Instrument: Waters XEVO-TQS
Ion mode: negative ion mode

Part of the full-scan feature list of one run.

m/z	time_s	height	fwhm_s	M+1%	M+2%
255.520	563	7.4e6	14	-	-
255.264	563	6.4e6	20	-	-
255.712	563	6.0e6	14	-	-
134.231	563	5.8e6	27	-	-
255.904	563	5.3e6	12	-	-
133.143	563	4.9e6	24	-	-
257.761	563	4.9e6	10	-	-
136.279	563	4.3e6	16	-	-
257.825	563	4.3e6	10	-	-
257.633	563	4.2e6	12	-	-
230.046	563	4.1e6	10	-	-
232.863	565	2.5e7	20	-	-
232.287	565	2.5e7	18	-	-
234.591	565	2.4e7	16	-	-
232.159	565	2.4e7	16	-	-
234.783	565	2.4e7	18	-	-
234.463	565	2.2e7	18	-	-
234.655	565	2.1e7	18	-	-
234.335	565	2.0e7	14	-	-
234.207	565	1.8e7	16	-	-
234.143	565	1.7e7	14	-	-
230.430	565	1.7e7	12	-	-
232.991	565	1.6e7	14	-	-
234.975	565	1.6e7	14	-	-
230.174	565	1.5e7	12	-	-
230.366	565	1.5e7	14	-	-
134.487	565	1.4e7	29	-	-
134.679	565	1.4e7	22	-	-
132.503	565	1.3e7	22	-	-
134.423	565	1.2e7	29	-	-
132.439	565	1.2e7	27	-	-
230.238	565	1.2e7	14	-	-
134.359	565	1.2e7	27	-	-
230.110	565	1.1e7	12	-	-
236.575	565	1.0e7	14	-	-
236.383	565	8.5e6	12	-	-
236.767	565	8.3e6	16	-	-
255.328	565	7.3e6	12	-	-
231.007	565	7.1e6	18	-	-
255.648	565	6.9e6	16	-	-
